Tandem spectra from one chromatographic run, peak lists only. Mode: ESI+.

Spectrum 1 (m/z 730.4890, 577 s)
>50%: m/z 74.0970, 183.1623
<15%: m/z 57.0707, 147.1855, 185.1423, 185.1591, 217.9403, 292.2281, 294.2266, 401.2944

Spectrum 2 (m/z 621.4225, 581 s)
>50%: m/z 74.0970, 183.1624
<15%: m/z 57.0707, 147.1859, 185.1591, 222.9171, 621.4146

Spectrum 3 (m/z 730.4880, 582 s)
>50%: m/z 74.0970, 183.1623
15-50%: m/z 185.1592
<15%: m/z 147.1857, 292.2284, 294.2234, 401.2935, 403.2903

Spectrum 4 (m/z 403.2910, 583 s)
>50%: m/z 74.0970
15-50%: m/z 375.1684
<15%: m/z 57.0706, 143.0860, 147.1859, 183.1619, 221.7715, 341.7096, 343.1317, 398.1876

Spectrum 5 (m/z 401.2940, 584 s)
>50%: m/z 74.0971
15-50%: m/z 343.1317
<15%: m/z 57.0706, 80.9483, 83.0493, 147.1867, 183.1620, 232.0314, 268.9763, 359.7256

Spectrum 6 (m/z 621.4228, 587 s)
>50%: m/z 74.0970
15-50%: m/z 183.1624
<15%: m/z 57.0706, 147.1857, 185.1598, 222.0891, 222.1102, 244.2970

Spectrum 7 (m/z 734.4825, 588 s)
>50%: m/z 74.0970
15-50%: m/z 183.1622, 185.1592
<15%: m/z 147.1856, 218.1146, 218.1413, 340.8947, 377.1671, 547.7401, 587.7204

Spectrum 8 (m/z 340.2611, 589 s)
>50%: m/z 74.0971
15-50%: m/z 98.9846
<15%: m/z 57.0706, 86.9886, 108.1242, 155.0471, 218.0179, 218.0449, 230.2124, 303.3450

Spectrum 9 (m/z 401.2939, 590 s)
>50%: m/z 74.0970
15-50%: m/z 343.1316, 401.2902
<15%: m/z 80.9483, 133.8294, 147.1855, 183.1627, 224.2016, 384.1570, 393.1869

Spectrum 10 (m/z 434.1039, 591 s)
>50%: m/z 301.1856
15-50%: m/z 74.0970, 283.1754
<15%: m/z 143.0553, 161.0659, 217.9401, 265.1655, 303.3218, 306.1905, 324.2013

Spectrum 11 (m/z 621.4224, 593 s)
>50%: m/z 74.0970
15-50%: m/z 183.1623
<15%: m/z 147.1861, 185.1590, 222.9278, 621.4193

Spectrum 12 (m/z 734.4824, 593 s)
>50%: m/z 74.0970
15-50%: m/z 183.1622, 185.1595
<15%: m/z 57.0707, 147.1852, 294.2207, 458.1692

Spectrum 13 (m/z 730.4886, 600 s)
>50%: m/z 74.0971, 183.1624
15-50%: m/z 185.1590
<15%: m/z 51.9235, 147.1855, 284.1603, 292.2295

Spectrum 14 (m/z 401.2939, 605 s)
>50%: m/z 74.0970
<15%: m/z 57.0706, 80.9482, 147.1853, 183.1626, 217.0179, 217.0440, 303.3333, 343.1324, 343.2196

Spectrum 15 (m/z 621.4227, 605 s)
>50%: m/z 74.0970
15-50%: m/z 183.1622
<15%: m/z 57.0708, 147.1856, 185.1593

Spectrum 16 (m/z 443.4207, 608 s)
>50%: m/z 74.0971
<15%: m/z 57.0705, 75.1003, 95.0859, 135.8588, 303.3166, 303.3519, 335.2954, 399.3708, 401.8922

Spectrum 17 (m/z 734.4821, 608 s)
>50%: m/z 74.0970, 183.1625
15-50%: m/z 185.1593
<15%: m/z 57.0704, 80.9478, 147.1855, 270.2870, 294.2246, 479.2363

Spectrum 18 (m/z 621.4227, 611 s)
>50%: m/z 74.0970
15-50%: m/z 183.1624
<15%: m/z 147.1856, 185.1593

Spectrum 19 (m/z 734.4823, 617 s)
>50%: m/z 74.0970
15-50%: m/z 183.1622, 185.1592
<15%: m/z 57.0706, 80.9483, 147.1856, 294.2244, 307.2729, 639.4525, 670.5208

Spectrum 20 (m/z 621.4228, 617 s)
>50%: m/z 74.0970, 183.1623
<15%: m/z 147.1857, 185.1592

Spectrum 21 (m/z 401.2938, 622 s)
>50%: m/z 74.0970
15-50%: m/z 217.0775
<15%: m/z 57.0706, 80.9485, 147.1853, 183.1621, 217.0520, 289.8852, 303.3335, 343.1314

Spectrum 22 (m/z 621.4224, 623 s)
>50%: m/z 74.0970, 183.1623
<15%: m/z 147.1858, 185.1591, 219.1521, 303.3257

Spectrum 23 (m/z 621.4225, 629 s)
>50%: m/z 74.0971
15-50%: m/z 183.1624
<15%: m/z 147.1854, 185.1594, 217.0659, 217.0919, 303.3287

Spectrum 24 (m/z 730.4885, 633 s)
>50%: m/z 74.0970, 183.1623
15-50%: m/z 185.1594
<15%: m/z 147.1858, 292.2278, 294.2256, 401.2950

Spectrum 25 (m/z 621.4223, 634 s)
>50%: m/z 74.0970
15-50%: m/z 183.1623
<15%: m/z 147.1855, 185.1594

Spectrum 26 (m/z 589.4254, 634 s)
>50%: m/z 74.0970
<15%: m/z 80.9482, 217.0588, 217.0850, 303.3215, 337.3628, 342.2515

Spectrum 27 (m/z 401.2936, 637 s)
>50%: m/z 74.0970
<15%: m/z 57.0707, 147.1856, 183.1622, 217.1757, 217.2026, 303.3295, 345.0479

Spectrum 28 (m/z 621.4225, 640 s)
>50%: m/z 74.0970
15-50%: m/z 183.1622
<15%: m/z 57.0707, 147.1855, 185.1590

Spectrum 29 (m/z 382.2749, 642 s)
>50%: m/z 382.2751
15-50%: m/z 80.9485
<15%: m/z 74.0968, 346.3661

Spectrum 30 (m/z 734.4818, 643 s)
>50%: m/z 74.0970, 183.1624
15-50%: m/z 185.1594
<15%: m/z 54.9818, 95.9718, 147.1858, 184.1656, 294.2240

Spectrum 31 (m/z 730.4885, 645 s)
>50%: m/z 74.0971, 183.1624
<15%: m/z 147.1856, 185.1595, 292.2289, 294.2253, 401.2950

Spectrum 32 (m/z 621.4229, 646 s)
>50%: m/z 74.0970
15-50%: m/z 183.1624
<15%: m/z 147.1855, 185.1595

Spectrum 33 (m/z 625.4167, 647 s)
>50%: m/z 74.0970
15-50%: m/z 183.1623, 185.1595
<15%: m/z 75.1003, 80.9481, 147.1858, 148.9059, 338.2157

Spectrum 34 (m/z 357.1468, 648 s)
>50%: m/z 357.1464
15-50%: m/z 217.1802
<15%: m/z 74.0971, 303.3310, 321.7559

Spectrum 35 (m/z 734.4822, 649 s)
>50%: m/z 74.0970
15-50%: m/z 183.1623, 185.1592
<15%: m/z 57.0707, 75.1004, 147.1858, 184.1658, 294.2255, 403.2933

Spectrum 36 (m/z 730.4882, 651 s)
>50%: m/z 74.0970, 183.1622
15-50%: m/z 185.1592
<15%: m/z 147.1856, 292.2277

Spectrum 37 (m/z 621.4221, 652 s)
>50%: m/z 74.0970
15-50%: m/z 183.1623, 358.2358
<15%: m/z 147.1857, 185.1594, 322.2585, 340.2256, 340.2705, 381.2505

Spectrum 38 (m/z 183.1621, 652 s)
>50%: m/z 74.0970
15-50%: m/z 113.9640
<15%: m/z 56.9429, 57.0706, 72.9378, 90.9485, 97.9693, 131.9743, 141.9588, 159.9694

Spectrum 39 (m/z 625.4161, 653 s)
>50%: m/z 74.0970
15-50%: m/z 183.1621, 185.1592
<15%: m/z 57.0705, 75.1003, 147.1857, 303.3192

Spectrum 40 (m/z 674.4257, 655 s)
>50%: m/z 74.0970, 183.1623
15-50%: m/z 217.0334
<15%: m/z 57.0705, 147.1855, 151.0611, 185.1589, 210.1613, 303.3248

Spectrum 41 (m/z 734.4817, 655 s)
>50%: m/z 74.0970, 183.1622
15-50%: m/z 185.1593
<15%: m/z 57.0706, 147.1855, 184.1650, 294.2236, 303.3258, 405.2880

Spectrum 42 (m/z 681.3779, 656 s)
>50%: m/z 74.0970
15-50%: m/z 132.0552, 134.0523
<15%: m/z 75.1003, 96.0786, 183.1619, 205.1444, 219.1414, 241.1206, 243.1174

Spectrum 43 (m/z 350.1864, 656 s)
>50%: m/z 74.0970, 132.0551
15-50%: m/z 96.0789
<15%: m/z 57.0705, 66.0792, 80.9482, 89.0598, 89.9169, 340.2709

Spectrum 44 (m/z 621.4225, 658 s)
>50%: m/z 74.0970, 183.1623
<15%: m/z 147.1855, 185.1594

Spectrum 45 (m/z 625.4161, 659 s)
>50%: m/z 74.0970
15-50%: m/z 183.1622, 185.1591
<15%: m/z 75.1003, 147.1857, 303.3249

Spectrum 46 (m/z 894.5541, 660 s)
>50%: m/z 74.0970, 183.1623
15-50%: m/z 147.1857, 185.1592, 403.2909
<15%: m/z 220.0740, 292.2267, 294.2225, 326.7699, 401.2888

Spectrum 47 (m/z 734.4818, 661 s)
>50%: m/z 74.0970
15-50%: m/z 183.1622, 185.1591
<15%: m/z 75.0999, 147.1856, 184.1661, 217.2088, 294.2234

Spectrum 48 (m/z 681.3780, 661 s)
>50%: m/z 74.0970
15-50%: m/z 132.0550, 134.0521
<15%: m/z 57.0706, 75.1002, 183.1631, 185.1600, 205.1439, 243.1173, 352.1841

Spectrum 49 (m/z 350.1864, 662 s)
>50%: m/z 74.0970, 132.0551
15-50%: m/z 96.0786, 217.1766
<15%: m/z 80.9481, 89.0606, 142.1589, 217.2033, 303.3345

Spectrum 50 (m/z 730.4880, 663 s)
>50%: m/z 74.0970, 183.1622
15-50%: m/z 185.1590
<15%: m/z 147.1855, 217.9861, 292.2253, 294.2251, 401.2972, 403.2877

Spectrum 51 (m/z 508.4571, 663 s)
>50%: m/z 74.0970
<15%: m/z 57.0705, 217.2333, 217.2597, 303.3298, 386.6575

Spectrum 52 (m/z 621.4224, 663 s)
>50%: m/z 74.0970, 183.1622
<15%: m/z 147.1855, 185.1592

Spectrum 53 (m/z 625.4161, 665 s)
>50%: m/z 74.0970
15-50%: m/z 183.1623, 185.1594, 217.2732
<15%: m/z 75.1003, 147.1852, 217.2480, 303.3334, 502.7966, 528.4677

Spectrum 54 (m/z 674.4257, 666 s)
>50%: m/z 74.0970, 183.1622
<15%: m/z 185.1595, 188.1495, 203.1343, 279.7995, 292.2299, 303.3181

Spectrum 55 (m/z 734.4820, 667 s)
>50%: m/z 74.0970, 183.1623, 185.1591
<15%: m/z 81.0809, 147.1855, 216.9217, 250.7704, 303.3167, 315.0403, 592.7827

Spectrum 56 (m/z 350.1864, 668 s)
>50%: m/z 74.0970, 132.0550
15-50%: m/z 96.0788
<15%: m/z 70.9509, 80.9485, 303.3382

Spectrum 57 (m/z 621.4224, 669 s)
>50%: m/z 74.0970, 183.1622
<15%: m/z 147.1855, 185.1592

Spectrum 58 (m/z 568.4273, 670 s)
>50%: m/z 74.0970
<15%: m/z 57.0705, 132.0551, 217.0375, 303.3203

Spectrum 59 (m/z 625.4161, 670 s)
>50%: m/z 74.0971
15-50%: m/z 183.1622, 185.1595, 217.7717
<15%: m/z 57.0707, 75.1005, 147.1861, 184.1649, 186.1628, 303.3241

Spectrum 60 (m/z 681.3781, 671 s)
>50%: m/z 74.0970
15-50%: m/z 132.0550
<15%: m/z 57.0704, 75.1001, 98.0965, 134.0520, 183.1619, 198.1489, 205.1442, 219.8540

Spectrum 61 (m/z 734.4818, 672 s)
>50%: m/z 74.0970
15-50%: m/z 183.1619, 185.1594, 217.8289
<15%: m/z 57.0708, 75.1002, 126.8288, 147.1857, 303.3172, 357.2534

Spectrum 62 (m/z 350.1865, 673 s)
>50%: m/z 74.0970, 132.0553
<15%: m/z 80.9482, 82.9453, 96.0786

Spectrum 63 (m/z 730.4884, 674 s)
>50%: m/z 74.0970, 183.1623
15-50%: m/z 147.1856, 185.1594
<15%: m/z 292.2272, 401.2930

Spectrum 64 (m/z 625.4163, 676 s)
>50%: m/z 74.0970
15-50%: m/z 183.1622, 185.1589, 217.7788
<15%: m/z 147.1854, 303.3256

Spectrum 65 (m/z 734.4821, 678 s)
>50%: m/z 74.0971
15-50%: m/z 183.1625, 185.1590, 219.0277
<15%: m/z 80.9897, 147.1853, 198.1852, 215.1051, 247.7988, 303.3225

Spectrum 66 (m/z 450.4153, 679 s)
>50%: m/z 74.0971
<15%: m/z 57.0705, 88.1064, 93.0702, 191.8964, 219.0831, 219.1085, 303.3403, 316.1645

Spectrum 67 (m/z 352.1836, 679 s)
>50%: m/z 74.0970
15-50%: m/z 132.0550, 134.0515
<15%: m/z 57.0705, 70.0362, 80.9482, 96.0788, 181.0471, 303.3409

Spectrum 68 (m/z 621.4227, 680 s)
>50%: m/z 74.0971, 183.1623
15-50%: m/z 185.1594, 218.1072
<15%: m/z 59.9394, 147.1858, 208.8081, 218.0817, 244.9442, 303.3312

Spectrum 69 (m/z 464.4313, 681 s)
>50%: m/z 74.0971
<15%: m/z 57.0705, 182.1518, 310.7509

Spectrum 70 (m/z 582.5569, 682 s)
>50%: m/z 74.0970, 196.1696
15-50%: m/z 213.1958
<15%: m/z 57.0706, 75.1005, 80.9483, 217.7890, 217.8149, 460.4143, 477.4418

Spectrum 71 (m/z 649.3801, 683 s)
>50%: m/z 74.0970
<15%: m/z 57.0706, 107.0856, 131.0853, 149.0958, 166.1225, 167.1066, 282.2803, 303.3318, 357.1466

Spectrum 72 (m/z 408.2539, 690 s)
>50%: m/z 74.0971
15-50%: m/z 335.1645
<15%: m/z 57.0707, 89.0599, 90.9772, 108.8435, 140.0549, 168.0924, 219.9995, 303.3154

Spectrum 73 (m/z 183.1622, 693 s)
>50%: m/z 74.0970
15-50%: m/z 113.9639
<15%: m/z 56.9429, 57.0705, 72.9377, 90.9483, 97.9692, 131.9744, 141.9591, 159.9689

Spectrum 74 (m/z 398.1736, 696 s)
>50%: m/z 357.1475
15-50%: m/z 217.7695
<15%: m/z 53.0651, 55.9898, 74.0967, 80.9482, 89.9171, 303.3402

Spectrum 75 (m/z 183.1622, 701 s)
>50%: m/z 74.0970
15-50%: m/z 113.9639, 131.9742
<15%: m/z 56.9428, 57.0707, 72.9378, 90.9485, 141.9585, 154.9900, 159.9691

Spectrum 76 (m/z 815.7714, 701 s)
>50%: m/z 182.1540, 199.1803
15-50%: m/z 218.1362
<15%: m/z 74.0970, 230.1287, 303.3298, 444.3807, 446.3963, 461.4121, 463.4231

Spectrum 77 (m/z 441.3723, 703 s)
>50%: m/z 74.0971
<15%: m/z 57.0706, 80.9484, 90.9772, 129.9874, 151.9023, 207.0892, 303.3440, 336.0491

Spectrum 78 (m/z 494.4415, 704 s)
>50%: m/z 74.0970
15-50%: m/z 218.1855, 358.1500
<15%: m/z 57.0706, 217.9587, 303.3185, 317.9532, 472.2672

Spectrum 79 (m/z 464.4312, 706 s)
>50%: m/z 74.0970
15-50%: m/z 219.2767, 357.1456
<15%: m/z 57.0705, 303.3310

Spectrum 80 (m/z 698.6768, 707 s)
>50%: m/z 308.2943
15-50%: m/z 218.1350, 307.3106, 325.3200, 589.5642
<15%: m/z 74.0972, 239.1238, 303.3288, 351.3676

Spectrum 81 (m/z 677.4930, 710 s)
>50%: m/z 74.0970
15-50%: m/z 218.9437
<15%: m/z 57.0708, 60.0118, 284.0831, 357.1480

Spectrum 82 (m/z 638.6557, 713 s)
>50%: m/z 282.2788, 310.3103
15-50%: m/z 74.0970, 281.2945, 299.3062, 309.3256, 327.3362
<15%: m/z 220.8586, 220.8816, 565.5678

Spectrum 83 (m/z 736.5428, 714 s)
>50%: m/z 74.0970
<15%: m/z 57.0706, 327.0787, 383.1410, 439.2029, 495.2659, 551.3285, 607.3902

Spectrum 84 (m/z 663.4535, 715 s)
>50%: m/z 383.1399, 439.2029, 495.2657
15-50%: m/z 57.0706, 217.2590, 327.0784, 551.3277
<15%: m/z 74.0968, 80.9485, 607.3899

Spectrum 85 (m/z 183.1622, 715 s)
>50%: m/z 74.0970, 113.9640
15-50%: m/z 72.9379, 131.9740, 159.9690
<15%: m/z 56.9428, 57.0706, 90.9482, 97.9691, 141.9592

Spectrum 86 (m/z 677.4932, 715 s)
>50%: m/z 74.0970
15-50%: m/z 219.0774
<15%: m/z 60.9470, 80.9482, 267.2633, 357.1461, 451.1352

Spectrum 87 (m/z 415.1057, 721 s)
>50%: m/z 357.1468
15-50%: m/z 80.9483
<15%: m/z 82.9453, 158.9003, 160.1784, 218.1127, 218.1380, 258.2576, 303.3365, 398.1739

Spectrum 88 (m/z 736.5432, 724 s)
>50%: m/z 74.0971
15-50%: m/z 57.0707
<15%: m/z 142.1593, 303.3243, 357.1474, 439.2020, 489.1997, 495.2628, 543.5649, 551.3246

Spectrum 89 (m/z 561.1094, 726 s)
>50%: m/z 357.1469
15-50%: m/z 74.0968
<15%: m/z 425.1336, 535.6003

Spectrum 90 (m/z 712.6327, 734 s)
>50%: m/z 712.6340
15-50%: m/z 431.3617, 457.3777
<15%: m/z 73.9311, 74.0969, 129.9863, 233.2956, 387.0560, 472.0276

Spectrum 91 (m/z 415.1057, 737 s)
>50%: m/z 357.1470
15-50%: m/z 80.9484
<15%: m/z 82.9452, 137.9117, 218.0700, 259.9752, 303.3301, 357.0958, 398.1716

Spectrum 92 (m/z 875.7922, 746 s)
>50%: m/z 98.0969
15-50%: m/z 240.1597
<15%: m/z 74.0971, 101.0652, 146.1183, 208.1340, 218.9360, 225.1611, 303.3418

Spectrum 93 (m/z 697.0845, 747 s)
>50%: m/z 357.1469
15-50%: m/z 425.1361
<15%: m/z 74.0974, 90.9772, 158.9639, 279.0219, 303.3228, 311.2927, 357.0967, 493.1190

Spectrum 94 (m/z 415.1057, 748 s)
>50%: m/z 357.1469
15-50%: m/z 80.9484
<15%: m/z 82.9454, 90.9772, 218.0548, 218.0815, 303.3307, 357.0957, 398.1728

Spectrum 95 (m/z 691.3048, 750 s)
>50%: m/z 357.1469
<15%: m/z 74.0969, 117.8744, 196.1723, 228.1953, 251.3113, 269.2823, 433.4879, 571.4185, 601.3015

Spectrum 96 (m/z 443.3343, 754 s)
>50%: m/z 443.3350
<15%: m/z 74.0970, 196.0162, 198.9974, 217.2314, 217.2586, 286.0866, 303.3086, 303.3412

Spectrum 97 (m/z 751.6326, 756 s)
>50%: m/z 751.6328
<15%: m/z 74.0970, 224.0297, 357.1448, 358.9492, 460.7674, 470.3600, 472.3753, 553.0349, 601.5909

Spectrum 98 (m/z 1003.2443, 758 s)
>50%: m/z 1003.2451
<15%: m/z 73.0479, 91.0578, 216.9767, 217.0039, 303.3275, 357.1465

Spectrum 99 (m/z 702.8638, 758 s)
>50%: m/z 90.9771, 158.9642, 226.9515
<15%: m/z 74.1087, 89.0603, 100.1212, 108.0314, 303.3214, 371.1614

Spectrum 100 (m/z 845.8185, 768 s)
>50%: m/z 210.1853
15-50%: m/z 74.0970, 227.2120
<15%: m/z 63.9180, 75.1002, 331.2982, 427.7419, 474.4303, 491.4543, 628.8217

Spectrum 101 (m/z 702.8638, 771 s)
>50%: m/z 90.9771, 158.9640, 226.9514
<15%: m/z 68.0668, 115.8958, 371.1633, 634.2072

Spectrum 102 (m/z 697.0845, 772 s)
>50%: m/z 357.1470
15-50%: m/z 425.1326
<15%: m/z 90.9770, 158.9646, 231.9018, 305.1161, 311.2961, 357.0974, 371.1625, 398.1791

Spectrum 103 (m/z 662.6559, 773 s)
>50%: m/z 74.0971
15-50%: m/z 57.0706
<15%: m/z 80.9485, 86.9756, 133.8228, 169.1274, 229.7499, 308.2953

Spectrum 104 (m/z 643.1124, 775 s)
>50%: m/z 371.1628
<15%: m/z 90.9769, 208.2419, 439.1497

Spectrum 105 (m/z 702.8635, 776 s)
>50%: m/z 90.9772, 158.9641, 226.9514
15-50%: m/z 217.8250, 371.1599
<15%: m/z 69.9016, 86.0964, 129.9870, 133.0852, 303.3128

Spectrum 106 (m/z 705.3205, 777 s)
>50%: m/z 357.1462, 371.1628
<15%: m/z 74.0968, 92.8723, 103.8577, 303.3294, 332.6639, 359.6928, 705.3150

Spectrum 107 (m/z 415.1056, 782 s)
>50%: m/z 91.0579, 344.9764, 357.1468
15-50%: m/z 73.0474, 80.9485
<15%: m/z 90.9769, 114.0733, 223.8743, 357.0954, 398.1748

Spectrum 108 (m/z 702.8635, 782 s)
>50%: m/z 90.9771, 158.9642, 226.9516
15-50%: m/z 371.1630
<15%: m/z 147.0072, 278.8878, 362.9238, 386.0169, 534.3286

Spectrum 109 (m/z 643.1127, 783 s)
>50%: m/z 371.1627
<15%: m/z 78.0161, 90.9772, 383.0442, 414.7332, 432.4457, 439.1487

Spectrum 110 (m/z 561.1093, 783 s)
>50%: m/z 357.1471
<15%: m/z 208.9982, 218.0834, 303.3206, 357.0965, 398.1710, 425.1333

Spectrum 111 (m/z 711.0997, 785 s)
>50%: m/z 371.1624
15-50%: m/z 439.1509
<15%: m/z 74.0970, 90.9772, 92.0262, 303.3322, 357.1478, 412.1873, 438.7621, 639.5863

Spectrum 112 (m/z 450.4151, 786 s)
>50%: m/z 74.0971
15-50%: m/z 80.9483
<15%: m/z 57.0703, 81.1001, 108.0340, 129.9875

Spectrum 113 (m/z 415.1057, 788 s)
>50%: m/z 357.1469
15-50%: m/z 73.0474, 80.9483, 91.0579, 344.9764
<15%: m/z 80.0596, 82.9453, 90.9773, 223.8748, 337.0157

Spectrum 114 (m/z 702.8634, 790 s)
>50%: m/z 90.9772, 158.9641, 226.9516
15-50%: m/z 371.1631
<15%: m/z 175.8781, 311.7568, 439.1500, 526.9752

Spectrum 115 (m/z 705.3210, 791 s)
>50%: m/z 357.1471, 371.1621
15-50%: m/z 217.8314, 705.3240
<15%: m/z 153.0481, 412.1882, 506.1970

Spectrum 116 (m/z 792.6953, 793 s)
>50%: m/z 792.6961
15-50%: m/z 511.4238, 513.4390
<15%: m/z 88.0751, 90.9767, 94.9445, 153.0648, 238.2148

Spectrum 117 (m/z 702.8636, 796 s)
>50%: m/z 90.9771, 158.9640, 226.9514
15-50%: m/z 371.1617
<15%: m/z 80.9484, 226.9770, 303.3272, 362.9263, 626.1890, 651.0796

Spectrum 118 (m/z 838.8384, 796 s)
>50%: m/z 90.9771, 226.9518
15-50%: m/z 158.9641, 362.9268, 371.1625
<15%: m/z 74.0970, 111.0830, 217.9668, 430.9069, 479.4359

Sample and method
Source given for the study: environmental samples
MS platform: Q Exactive
Study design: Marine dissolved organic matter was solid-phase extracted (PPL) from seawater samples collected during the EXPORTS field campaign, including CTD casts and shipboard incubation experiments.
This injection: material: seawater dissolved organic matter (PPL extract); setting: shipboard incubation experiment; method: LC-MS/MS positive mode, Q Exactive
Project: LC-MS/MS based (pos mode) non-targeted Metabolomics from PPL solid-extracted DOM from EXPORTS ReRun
